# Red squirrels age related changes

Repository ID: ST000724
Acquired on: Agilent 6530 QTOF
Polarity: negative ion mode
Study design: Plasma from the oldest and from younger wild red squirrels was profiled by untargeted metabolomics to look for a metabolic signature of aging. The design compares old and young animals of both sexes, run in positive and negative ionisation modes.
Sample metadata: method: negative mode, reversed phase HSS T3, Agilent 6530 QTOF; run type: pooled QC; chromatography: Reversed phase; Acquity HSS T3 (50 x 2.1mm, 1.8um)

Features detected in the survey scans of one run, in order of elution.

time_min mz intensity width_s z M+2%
25.80 864.537 1.5e3 3 - -
25.82 923.645 3.3e3 5 1 -
25.82 701.492 1.7e3 5 - -
25.82 805.637 1.3e3 3 - -
25.83 845.628 2.6e3 6 - -
25.83 846.621 2.1e3 4 - -
25.83 958.553 1.5e3 11 1 -
25.83 831.596 1.5e3 17 - -
25.84 866.624 2.0e3 6 - -
25.86 830.594 2.4e3 41 - -
25.86 846.599 1.5e3 4 1 -
25.87 778.575 4.2e3 6 1 20
25.87 820.584 1.7e3 8 1 -
25.87 164.919 1.5e3 15 - -
25.87 842.626 1.3e3 10 - -
25.88 864.606 2.2e3 6 1 -
25.88 164.921 1.7e3 6 - -
25.88 854.593 1.6e3 18 - -
25.91 871.626 1.3e3 14 - -
25.92 817.641 6.5e3 7 1 -
25.92 568.346 4.3e3 5 1 13
25.92 395.390 9.0e3 5 1 6
25.92 776.561 5.5e3 5 1 -
25.92 431.364 1.3e3 4 1 -
25.93 569.345 1.8e3 4 1 -
25.93 844.561 1.6e3 3 - -
25.93 628.481 1.4e3 7 - -
25.94 807.613 1.5e3 7 1 -
25.95 885.627 1.8e3 10 1 -
25.95 629.474 1.6e3 5 - -
25.96 627.478 3.3e3 6 - -
25.96 102.938 2.5e3 7 - -
25.97 984.568 1.7e3 14 1 -
25.98 926.610 9.1e3 14 1 -
25.98 870.624 2.3e3 14 - -
25.98 221.905 1.4e3 7 - -
25.99 848.596 6.4e3 14 - -
25.99 994.597 3.6e3 15 - -
25.99 850.597 3.2e3 14 1 -
25.99 944.570 2.6e3 15 1 -
